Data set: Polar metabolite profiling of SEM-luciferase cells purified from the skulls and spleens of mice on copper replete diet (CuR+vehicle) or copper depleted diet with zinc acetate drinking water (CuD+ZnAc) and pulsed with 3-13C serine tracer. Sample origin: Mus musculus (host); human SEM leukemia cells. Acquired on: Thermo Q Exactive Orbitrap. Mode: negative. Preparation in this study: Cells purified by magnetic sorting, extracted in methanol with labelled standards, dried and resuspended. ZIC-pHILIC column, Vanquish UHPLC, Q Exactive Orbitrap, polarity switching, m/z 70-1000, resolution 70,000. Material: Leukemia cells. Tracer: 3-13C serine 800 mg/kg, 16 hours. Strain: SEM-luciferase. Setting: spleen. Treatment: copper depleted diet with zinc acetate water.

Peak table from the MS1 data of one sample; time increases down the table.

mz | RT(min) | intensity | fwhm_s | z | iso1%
132.868 | 16.61 | 2.6e5 | 61 | - | -
328.926 | 16.61 | 2.1e5 | 91 | - | -
106.041 | 16.63 | 1.7e5 | 4 | - | -
126.056 | 16.65 | 7.4e4 | 51 | - | -
105.020 | 16.69 | 1.1e6 | 74 | - | -
96.970 | 16.75 | 1.3e6 | 27 | - | -
125.900 | 16.75 | 1.8e5 | 15 | - | -
131.072 | 16.75 | 8.2e4 | 37 | - | -
99.009 | 16.77 | 1.1e6 | 26 | - | -
154.004 | 16.77 | 8.2e4 | 22 | - | -
127.004 | 16.79 | 1.3e6 | 13 | - | -
425.972 | 16.79 | 9.9e4 | 17 | - | -
401.961 | 16.81 | 1.6e5 | 20 | - | -
299.881 | 16.81 | 7.7e4 | 87 | - | -
125.900 | 16.96 | 1.9e5 | 15 | - | -
112.988 | 16.98 | 3.9e5 | 11 | - | -
117.020 | 17.00 | 1.1e6 | 9 | - | -
110.025 | 17.00 | 9.7e5 | 58 | - | -
197.997 | 17.04 | 1.3e5 | 31 | - | -
72.009 | 17.04 | 8.6e4 | 119 | - | -
112.988 | 17.06 | 4.7e5 | 13 | - | -
197.977 | 17.06 | 1.2e5 | 13 | - | -
155.000 | 17.08 | 5.8e5 | 11 | - | -
125.900 | 17.10 | 1.8e5 | 12 | - | -
268.977 | 17.20 | 8.4e4 | 25 | - | -
105.020 | 17.26 | 1.0e6 | 6 | - | -
125.900 | 17.26 | 1.8e5 | 11 | - | -
154.003 | 17.32 | 7.9e4 | 7 | - | -
112.988 | 17.38 | 4.1e5 | 6 | - | -
125.900 | 17.38 | 1.8e5 | 6 | - | -
